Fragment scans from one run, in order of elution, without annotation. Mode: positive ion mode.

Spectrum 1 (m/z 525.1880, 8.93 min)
139.1119 5
173.1334 6
206.0439 5
230.1106 6
257.0665 11
265.0836 100
266.0826 5
267.0932 16
268.1065 15
281.0793 45
281.1361 6
282.0863 15
285.1154 9
299.0905 12
366.9154 5
402.1271 7
431.0921 6
476.1448 6

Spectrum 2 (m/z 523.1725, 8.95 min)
111.0023 7
211.0917 6
229.0942 6
258.0519 6
265.0834 100
266.0885 8
267.0957 26
267.1180 11
281.0772 62
282.0855 6
284.0916 6
285.1091 9
293.2137 10
296.0756 6
297.0642 6
299.0863 15
421.1070 6
426.0363 6

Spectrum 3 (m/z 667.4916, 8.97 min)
82.9438 7
107.0845 12
125.0582 14
177.0175 7
196.0472 7
243.1672 30
284.1989 9
331.0132 11
345.2391 97
346.2432 31
347.2478 12
349.1399 100
349.2051 8
350.1540 12
362.4494 8
401.0718 7
425.1992 8
432.6985 8

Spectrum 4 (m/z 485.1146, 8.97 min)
152.0674 9
158.9151 8
173.0589 12
175.0714 10
189.0547 11
205.0504 9
213.0612 10
215.0713 9
224.0273 10
229.0868 13
243.1042 10
259.0985 58
282.0802 9
288.9230 9
366.1078 9
372.1090 17
483.2536 11
485.1091 100

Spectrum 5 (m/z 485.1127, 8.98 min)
169.0789 3
187.0352 3
189.0655 3
229.0881 2
259.0952 10
260.0980 4
264.0750 5
273.9047 3
279.1214 3
283.1014 3
328.1245 3
371.1257 3
372.0964 3
377.0520 4
378.1178 5
456.9883 3
471.3426 3
485.1147 100

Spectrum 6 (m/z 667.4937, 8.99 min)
81.0313 8
95.0839 8
125.0566 10
163.1457 9
193.1241 8
203.1828 8
241.0538 7
243.1708 17
332.8489 7
343.2339 9
345.2409 100
346.2458 9
349.1398 50
350.1471 7
357.0209 9
375.3479 7
401.1076 10
439.1648 8

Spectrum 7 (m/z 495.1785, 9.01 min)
101.9489 5
169.0782 5
189.0459 5
243.1015 6
251.0663 27
252.0731 9
264.2917 6
265.0844 100
265.1660 5
266.0825 13
267.1031 31
268.1018 6
269.0755 5
269.1355 9
270.2213 6
313.0378 5
341.2736 5
493.1510 5

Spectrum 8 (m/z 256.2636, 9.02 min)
173.0556 5
177.0561 5
187.0383 6
189.0550 21
199.0746 4
201.0547 25
203.0348 5
205.0502 15
213.0559 13
215.0751 6
217.0501 23
217.0851 11
227.0698 25
229.0493 81
229.0884 5
243.0667 9
244.0732 13
256.2632 100

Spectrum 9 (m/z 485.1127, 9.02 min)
81.0300 7
177.0400 7
195.1314 9
213.0578 7
229.0908 18
231.0958 7
241.0182 8
243.1024 12
257.0717 12
259.0948 22
283.0851 8
295.1487 8
312.3011 8
369.1036 8
388.1324 10
435.3669 8
483.2675 10
485.1153 100

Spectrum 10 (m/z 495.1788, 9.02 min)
109.0647 5
132.1116 5
213.0544 6
243.0593 4
247.0345 4
251.0694 18
251.1340 5
264.0483 5
264.1007 7
265.0838 100
266.0860 17
267.0992 34
269.0736 8
270.0727 4
285.1105 8
337.1699 4
356.0490 5
392.1271 6

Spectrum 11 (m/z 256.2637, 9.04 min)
133.0675 3
161.0571 4
171.0815 6
177.0529 4
189.0552 18
201.0546 11
205.0513 13
213.0521 5
215.0317 4
215.0710 6
217.0485 25
217.0887 3
227.0713 23
229.0490 65
229.0930 3
243.0641 8
244.0738 12
256.2634 100

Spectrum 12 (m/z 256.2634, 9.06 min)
131.0832 7
161.0598 8
173.0578 9
189.0540 18
201.0535 10
202.0239 5
203.0353 11
205.0490 21
213.0573 26
215.0730 9
217.0524 23
227.0683 40
229.0480 100
229.0855 5
241.0891 5
243.0643 9
244.0753 14
256.2646 83

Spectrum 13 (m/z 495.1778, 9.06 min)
78.9839 5
146.9955 5
181.0891 5
251.0687 41
252.0697 8
253.0551 6
265.0821 100
266.0842 5
267.1007 36
268.1058 8
269.0811 14
270.0755 5
281.1288 5
285.1199 6
358.8887 6
371.0953 5
378.1660 6
387.1370 7

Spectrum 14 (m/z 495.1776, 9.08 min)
99.0412 5
121.1045 5
196.9863 6
251.0664 34
264.2404 5
265.0830 100
266.0930 22
267.0996 38
268.0896 7
269.0768 7
277.1323 5
285.1131 8
336.0402 5
385.1118 6
385.1785 5
437.2038 7
478.1667 5
493.2925 6

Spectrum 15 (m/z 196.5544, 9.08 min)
89.0617 9
123.0679 10
128.0657 14
134.0217 28
137.0234 9
138.0319 9
139.0388 9
141.0681 9
143.0243 50
152.0303 50
161.0357 100
162.0366 14
170.0414 50
179.0476 38
180.1019 9
181.0396 10
182.0496 57
193.0582 41

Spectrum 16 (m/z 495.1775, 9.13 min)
123.0798 4
135.0808 4
143.0001 4
145.1027 4
221.0271 6
229.0867 9
243.0989 4
251.0698 36
252.0730 4
265.0838 100
266.0842 30
267.0404 6
267.0985 24
268.0991 5
269.0821 9
270.0757 5
419.3167 5
493.3148 5

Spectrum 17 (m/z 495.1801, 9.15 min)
155.0714 5
191.0717 4
223.0940 5
251.0693 33
265.0853 100
266.0880 13
267.0996 25
269.0756 5
270.1170 4
273.0891 4
274.0693 4
283.1032 4
370.1097 4
384.1111 7
388.1170 4
394.1381 4
397.0947 4
433.9788 4

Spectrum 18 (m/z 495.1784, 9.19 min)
146.9788 7
155.0629 8
210.0658 7
234.9649 8
251.0689 35
252.0740 7
253.0059 8
257.0966 8
259.0971 8
265.0836 100
267.1007 69
269.0725 11
333.2328 7
360.1105 8
386.1045 8
410.9794 7
448.1850 9
452.8490 9

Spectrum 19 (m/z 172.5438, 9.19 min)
93.9557 47
116.9686 49
126.9637 100
132.0062 40
139.9848 45
143.1435 71
148.9591 51
152.0309 53
155.0821 75
157.0626 67
167.9486 55

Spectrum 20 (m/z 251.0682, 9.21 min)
85.1019 8
137.0162 13
151.1138 9
164.1177 16
192.0685 9
196.0767 4
205.0185 10
226.8903 12
251.0685 100

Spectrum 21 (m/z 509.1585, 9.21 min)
228.9936 4
229.0870 8
251.0701 50
251.2083 4
252.0764 12
258.0921 3
265.0843 11
267.1013 7
269.0768 6
281.0786 100
282.0864 10
283.0899 7
293.1469 3
298.1143 4
299.0904 11
439.1018 3
441.1539 3
460.6791 3

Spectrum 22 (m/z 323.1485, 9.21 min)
155.0889 14
197.0934 9
213.0532 12
227.0679 10
239.0649 10
241.0513 20
261.1212 8
271.0999 15
281.0783 100
282.0826 44
283.0941 9
290.0701 9
297.1155 25
299.0938 18
299.1291 9
300.1007 9
301.0616 8
323.1499 41

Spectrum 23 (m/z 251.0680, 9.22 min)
82.9451 13
97.0668 14
123.0133 11
123.0797 13
125.0624 5
133.9805 11
147.1149 14
149.0962 12
164.0712 11
193.0841 10
195.0674 22
195.2159 10
196.0547 16
204.0618 11
210.0805 18
231.1376 14
251.0657 100

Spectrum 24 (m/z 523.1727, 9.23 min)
98.9746 9
145.0517 9
209.0777 12
265.0833 100
266.0850 11
267.0911 21
268.0962 10
280.1336 13
281.0771 56
282.0820 11
285.1063 13
311.1127 10
375.1182 10
405.1214 13
411.1364 18
480.5690 10
518.3525 16
521.3100 14

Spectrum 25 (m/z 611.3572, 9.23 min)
123.0432 19
229.0852 29
233.0391 16
262.1840 16
280.1317 16
282.0866 16
309.0088 18
333.1103 17
343.0402 18
349.1396 100
350.1449 96
351.1635 24
353.2655 50
354.2797 32
384.1158 19
402.6676 19
608.2883 19
609.1697 19

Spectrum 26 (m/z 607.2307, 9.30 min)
80.9467 6
125.0588 9
164.1539 5
181.0853 4
243.1731 10
279.1346 5
281.0759 13
302.8983 5
345.2408 13
346.2425 15
347.2469 11
349.0944 5
349.1411 100
350.1452 30
351.1446 12
353.2817 5
385.1431 4
491.1422 8

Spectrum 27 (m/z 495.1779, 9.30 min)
160.0284 10
163.0724 9
182.0754 8
251.0661 58
252.0724 10
257.0637 13
263.0825 10
265.0836 100
266.0885 19
267.0991 55
267.2289 8
269.0817 12
333.0538 9
376.9882 9
385.1304 12
423.0813 14
424.9928 9
477.1627 8

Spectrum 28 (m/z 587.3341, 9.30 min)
160.0289 17
183.1010 12
196.0321 17
243.1727 26
265.0817 44
266.0657 15
271.1187 12
274.0604 13
280.8918 13
327.1552 56
328.1617 13
331.2227 17
345.2404 100
346.2489 20
349.1454 16
361.2114 15
363.0851 16
440.0652 13

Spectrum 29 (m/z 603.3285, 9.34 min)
81.0274 8
125.0585 28
143.0660 11
183.0987 10
191.2439 7
241.0483 8
243.1720 25
244.1798 7
268.0485 7
281.0799 10
281.1065 6
281.1576 12
282.0821 6
345.2410 100
346.2418 27
349.1401 89
350.1468 23
424.9384 7

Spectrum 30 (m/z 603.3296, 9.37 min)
81.0311 22
125.0569 35
203.1770 9
212.9686 8
243.1720 40
244.1754 10
281.0727 10
310.9774 8
344.2405 9
345.2414 87
346.2455 37
349.1439 100
350.1500 14
377.3441 8
379.0681 16
386.1084 12
390.1711 10
455.0251 8

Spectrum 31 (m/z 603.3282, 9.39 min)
81.0297 18
125.0557 17
237.0215 6
239.0683 6
243.1723 37
244.1777 9
265.0810 11
281.0657 6
345.2386 88
346.2435 25
347.2522 7
349.1412 100
350.1407 17
361.2409 6
386.1196 8
496.1653 6
594.7599 8
601.3626 7

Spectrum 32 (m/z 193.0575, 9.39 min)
101.0621 17
120.0250 20
129.0648 10
135.0244 17
135.0460 12
143.0276 15
144.0169 22
152.0329 34
155.0856 13
161.0350 23
170.0404 100
173.0448 17
176.0797 14
178.0602 50
178.0851 13
190.0626 13

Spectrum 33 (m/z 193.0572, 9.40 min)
93.0675 22
93.9740 23
108.0869 18
109.0586 23
115.9983 24
125.9687 28
135.0423 100
143.0289 33
148.0400 23
152.0259 25
152.0650 34
155.9752 20
161.0368 89
163.0492 16
170.0415 99
177.1653 19
178.0605 30
190.0652 23

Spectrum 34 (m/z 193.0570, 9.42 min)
119.0254 30
119.0494 23
134.0195 37
135.0441 40
139.0092 23
143.0231 60
146.0658 26
152.0311 54
161.0336 100
170.0414 75
171.9529 28
175.0316 23
179.0465 27
180.0979 28
182.0762 24
184.0548 55
187.0635 24
193.0544 31

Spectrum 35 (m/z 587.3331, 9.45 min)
123.0418 24
135.0009 15
155.0589 17
201.1683 16
243.1772 48
255.1149 16
266.0940 17
297.1520 19
321.0519 13
331.2292 15
345.2433 100
346.2444 22
349.1433 58
359.1251 19
419.8716 14
441.1189 19
585.1793 14
585.3232 22

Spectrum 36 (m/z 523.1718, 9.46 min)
81.0320 6
95.0862 9
193.0552 8
200.8585 6
207.0906 5
241.1074 7
265.0818 100
266.0871 9
267.0520 6
267.0972 25
268.1031 7
281.0823 38
286.9525 6
299.0815 10
309.0488 7
313.1367 5
408.1476 6
507.9940 9

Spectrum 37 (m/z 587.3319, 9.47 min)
81.0305 66
204.1045 18
205.0627 16
211.1423 29
213.0552 16
240.0433 19
243.1700 40
265.0817 25
271.1029 19
275.0766 20
327.1417 24
331.2196 34
345.2403 100
349.0107 22
349.1394 78
350.1439 16
383.1291 18
476.1290 16

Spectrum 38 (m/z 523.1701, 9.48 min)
131.0020 7
201.0102 6
213.0510 9
235.1026 8
259.0934 8
265.0847 100
266.0854 22
267.0965 48
268.1183 7
281.0824 62
289.2131 6
299.0916 10
306.1067 9
371.0966 6
405.2547 6
489.3805 6
521.2681 6
521.3112 7

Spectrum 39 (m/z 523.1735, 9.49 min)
213.0519 8
265.0829 100
266.0818 12
267.0971 55
268.1290 10
276.9510 6
281.0734 41
297.0942 8
299.1031 7
306.1178 8
359.1578 7
389.3380 7
391.6518 7
402.7966 7
420.1367 11
431.0974 9
447.2306 7
521.2162 8

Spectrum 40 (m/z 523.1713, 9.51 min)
161.0518 7
193.0692 6
245.1257 6
263.1049 9
265.0824 85
266.0889 14
267.0981 46
268.1090 6
280.9332 6
281.0775 100
285.1116 7
293.1323 7
299.0938 10
306.1145 7
359.9252 7
381.1888 7
386.8786 8
412.1436 6

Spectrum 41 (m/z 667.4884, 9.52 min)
81.0318 26
123.0417 31
173.0562 17
184.8838 22
195.0121 20
211.0869 16
251.0981 18
254.8765 16
297.2402 15
305.0158 16
305.2452 15
339.1496 21
345.2472 79
346.2448 17
349.1402 100
361.2710 16
401.1281 16
567.2077 15

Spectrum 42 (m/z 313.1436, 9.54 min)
132.0867 21
149.1341 20
161.0584 18
182.0729 16
184.0581 18
185.0613 20
187.0724 16
200.0483 18
215.0317 47
215.0732 16
237.1043 25
243.0861 19
251.0646 32
257.0809 59
258.0898 19
297.2083 19
298.0916 17
313.1407 100

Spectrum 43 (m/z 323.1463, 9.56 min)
81.0724 38
147.0764 18
157.0612 18
159.0463 18
187.0729 21
203.0311 21
203.1814 18
221.0731 18
239.0686 26
241.0505 29
251.0797 18
270.0886 23
271.0962 25
281.0778 100
282.0780 31
285.1091 33
297.1133 47
313.1118 23

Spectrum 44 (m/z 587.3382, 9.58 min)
81.0292 11
119.0879 11
125.0569 31
227.1385 12
243.1722 39
259.0994 18
265.0766 16
267.0312 11
327.1513 29
345.2430 100
349.0583 16
349.1377 37
350.1487 20
361.2285 15
381.0719 11
384.0049 13
426.1305 11
584.0654 12

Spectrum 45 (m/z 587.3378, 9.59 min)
81.0301 17
125.0567 31
207.0515 13
207.9413 14
243.1712 22
259.0935 28
265.0837 36
266.1829 13
295.2004 12
325.0861 12
327.0475 15
327.1529 33
331.2247 16
333.1423 12
345.2410 100
349.1355 92
350.1477 18
368.0834 13

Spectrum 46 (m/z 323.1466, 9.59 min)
81.0696 16
141.0213 17
155.0844 14
162.0388 14
227.0707 16
229.0492 15
239.0719 31
241.0478 27
253.0856 31
255.0631 17
271.0959 21
277.1188 16
281.0785 100
285.1067 26
290.0786 14
297.1149 31
321.1487 14
323.1497 19

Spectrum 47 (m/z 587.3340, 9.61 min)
81.0305 49
125.0561 32
147.1227 24
163.1332 18
243.1720 21
265.0790 35
265.1422 32
275.0703 22
281.0729 18
287.1165 18
345.0585 20
345.2372 100
346.2440 25
349.1395 91
367.0552 19
386.0762 19
585.2501 36
585.3774 19

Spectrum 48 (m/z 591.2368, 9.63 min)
96.9216 10
125.0604 10
205.1539 12
206.0102 12
208.0634 11
230.0775 11
243.1646 11
249.0611 10
261.1779 11
265.0790 28
282.0748 12
345.2423 44
346.2361 16
349.1416 100
350.1388 15
371.1092 11
381.0502 10
476.1456 24

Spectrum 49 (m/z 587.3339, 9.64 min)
85.0646 12
109.0643 13
133.0987 14
239.0655 16
243.1741 22
263.1225 12
265.0808 21
266.0655 13
315.0261 13
325.2691 12
327.1601 26
329.1707 14
345.2373 100
349.1361 31
350.1465 13
498.2237 14
540.5471 15
584.2161 12

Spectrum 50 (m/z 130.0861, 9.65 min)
78.9997 16
83.9964 19
84.0788 75
86.0951 21
91.8722 22
116.9578 6
117.9554 6
119.0139 13
130.0846 100

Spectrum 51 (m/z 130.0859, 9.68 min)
84.0282 11
84.0803 33
86.0963 20
88.0019 17
130.0846 100

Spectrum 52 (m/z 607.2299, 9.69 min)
125.0582 3
183.1009 4
219.1689 2
228.0892 3
243.1719 3
244.1724 2
281.0749 8
282.0693 3
345.2387 17
346.2453 15
347.2466 2
349.0604 3
349.1409 100
350.1460 26
384.6558 2
393.1169 4
489.5661 3
491.1598 3

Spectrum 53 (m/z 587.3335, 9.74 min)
81.0302 14
97.0639 11
111.0383 10
125.0572 24
185.0540 15
229.0154 12
243.1829 16
260.0997 15
307.0735 11
327.1523 33
329.2656 16
345.2422 100
346.2373 12
349.1385 26
359.2837 10
371.1052 12
419.0666 10
475.6673 10

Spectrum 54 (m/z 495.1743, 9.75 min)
99.0803 9
101.0574 8
123.0411 7
153.0499 7
193.0858 8
221.1227 9
251.0683 44
252.0688 13
265.0853 100
267.0989 22
268.0997 11
269.0670 12
285.2265 9
296.1461 7
387.1080 9
469.0382 8
492.2649 7
493.2583 8

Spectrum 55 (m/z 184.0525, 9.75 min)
97.9645 45
108.0034 55
113.9801 43
114.9609 43
116.9733 52
132.9664 56
138.9643 50
141.9345 47
143.0268 62
143.9586 63
151.0427 51
151.9424 47
152.0344 100
156.1416 42
161.9730 79
169.0489 47
170.0439 51
177.9800 43

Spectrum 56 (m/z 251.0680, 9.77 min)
105.0335 10
121.0386 10
137.0935 10
195.0648 15
204.0490 5
206.0771 10
220.0975 4
233.0867 6
235.1684 5
247.0630 7
251.0655 100

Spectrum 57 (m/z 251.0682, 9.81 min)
81.0295 8
97.9914 6
135.0783 3
177.0320 6
179.0616 7
186.0323 6
195.0639 15
212.0660 9
229.0073 8
233.1081 6
251.0689 100

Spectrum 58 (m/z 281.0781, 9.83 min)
90.9732 71
100.0783 82
121.0989 82
125.0227 71
135.1140 57
167.0639 71
174.9009 71
177.1273 78
185.0624 63
200.8687 65
215.9330 57
247.2469 100
247.9739 71
253.0445 78
259.0573 82
265.2493 67
268.1053 59
277.0695 73

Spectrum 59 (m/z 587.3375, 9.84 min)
107.0832 14
120.0793 15
123.0819 18
125.0542 15
243.1731 47
259.0967 14
265.0801 50
288.9206 16
297.1129 15
304.1147 17
325.1463 24
327.1465 30
331.2224 15
345.2414 100
346.2419 24
349.1414 94
384.9927 16
585.5068 15

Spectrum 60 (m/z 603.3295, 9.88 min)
81.0315 12
125.0239 17
125.0580 17
128.0611 7
213.0482 8
243.1735 39
244.1766 20
258.1425 6
261.1766 7
280.1609 7
281.0885 14
281.1378 9
319.2335 7
345.1838 7
345.2386 100
346.2479 11
349.1400 84
350.1512 13

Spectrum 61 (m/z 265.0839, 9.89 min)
113.0567 26
125.0577 12
134.0578 13
145.0498 13
150.0876 13
151.1505 9
159.0348 11
183.0842 11
189.0274 14
196.0603 11
204.0710 10
213.0633 12
216.0722 19
218.0078 13
218.0746 23
219.9999 12
263.1635 19
265.0863 100

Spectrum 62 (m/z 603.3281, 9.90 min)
81.0321 10
125.0578 41
181.1184 6
184.9932 6
243.1756 33
251.1651 6
273.8160 6
274.0849 10
281.0750 10
295.1984 9
299.0868 7
345.2410 63
346.2502 13
349.1423 100
350.1364 15
350.7351 6
412.1234 11
568.2891 6

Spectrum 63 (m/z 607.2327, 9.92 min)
125.0525 4
179.0665 4
243.0590 5
243.1732 15
283.0340 4
283.1575 5
303.9591 4
333.0279 5
339.1447 4
345.2379 14
346.2428 10
349.1411 100
350.1450 12
351.1462 12
367.9326 4
390.1775 7
476.1329 4
489.7003 4

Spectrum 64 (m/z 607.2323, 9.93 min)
81.0264 8
125.0552 11
174.1008 6
255.0053 6
281.0738 9
331.0375 6
331.2087 5
339.9869 7
345.2314 11
346.2428 18
349.1396 100
350.1414 23
353.2503 5
372.1149 5
455.3075 5
492.1394 8
537.9937 6
605.2863 9

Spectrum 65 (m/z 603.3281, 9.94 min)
125.0623 5
126.0584 6
156.8951 6
158.9625 7
180.9562 6
183.0988 10
243.1713 15
245.1850 5
252.9674 6
281.0755 11
295.1940 5
321.1848 6
345.2392 53
347.2217 6
349.1416 100
395.0165 5
541.2833 6
565.3139 7

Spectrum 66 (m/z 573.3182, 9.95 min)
81.0322 19
120.0862 7
123.0834 7
125.0578 24
136.0462 8
175.0238 8
235.0583 9
243.0681 9
243.1724 31
244.1716 8
255.1217 9
296.8838 8
331.2159 10
345.2397 100
346.2412 28
349.1426 45
350.1427 13
379.0639 9

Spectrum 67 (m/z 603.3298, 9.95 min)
81.0318 9
177.0488 6
229.0880 6
243.1741 21
252.0675 7
280.1256 6
281.0541 6
281.0801 13
299.0907 6
305.1351 7
327.1532 8
345.1544 6
345.2408 100
346.2444 23
347.2494 7
349.1399 63
350.1441 17
444.2437 6

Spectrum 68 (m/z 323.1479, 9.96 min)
165.0694 19
187.0378 22
213.0530 22
227.0687 29
235.0737 13
238.0955 15
239.0711 42
241.0497 44
255.0684 18
269.0751 18
281.0378 12
281.0777 100
281.1095 16
282.0934 18
297.1109 52
299.0874 19
321.1442 19
323.1499 63

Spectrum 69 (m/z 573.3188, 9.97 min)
81.0308 18
90.9786 4
125.0561 18
183.1006 7
229.0842 5
243.1693 30
253.1388 6
261.1860 10
265.0768 4
313.1420 4
337.2920 5
345.2402 100
346.2515 10
349.1392 60
350.1486 10
379.0642 7
552.3919 5
571.2735 7

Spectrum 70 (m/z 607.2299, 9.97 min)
81.0316 14
125.0565 14
243.1720 12
246.1208 6
251.1582 5
267.0752 5
281.0798 10
311.0119 6
311.2310 5
325.9287 5
331.2304 5
346.2483 10
347.2526 5
348.2610 8
349.1423 100
350.1445 15
424.1097 6
605.2928 8

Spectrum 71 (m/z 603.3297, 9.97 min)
76.0573 9
105.0670 8
125.0573 36
213.0548 9
219.0952 8
228.9949 9
243.1758 20
244.1748 7
281.0760 8
345.2401 100
346.2411 29
347.2269 8
349.1404 79
350.1434 11
351.0219 9
362.2260 8
365.1985 9
528.8181 10

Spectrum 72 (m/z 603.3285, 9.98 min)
81.0307 20
90.9794 5
125.0569 25
143.0639 6
157.0876 5
183.1005 6
243.1396 5
243.1704 44
244.1668 6
281.0727 5
283.1151 8
313.0214 5
345.2419 87
346.2404 26
349.1401 100
350.1269 6
367.1465 5
386.0988 6

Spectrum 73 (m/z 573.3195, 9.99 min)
81.0318 39
109.1038 11
119.0866 30
125.0610 12
126.0583 23
133.1006 20
163.1493 15
203.1794 13
230.9067 11
233.1670 14
243.1721 41
345.2393 100
346.2412 19
349.1442 79
350.1546 22
377.2148 13
379.0628 14
441.8565 12

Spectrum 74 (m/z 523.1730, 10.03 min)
133.0953 6
139.0759 7
154.9401 6
159.0344 7
163.1507 7
183.0983 6
243.1087 6
265.0840 100
266.0822 23
267.0988 18
274.0771 10
281.0779 30
300.0862 7
306.1004 8
326.1774 7
371.1017 6
479.0967 6
487.2834 6

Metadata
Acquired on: maXis 4G
This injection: run type: blank; method: maXis 4G LC-MS
Project: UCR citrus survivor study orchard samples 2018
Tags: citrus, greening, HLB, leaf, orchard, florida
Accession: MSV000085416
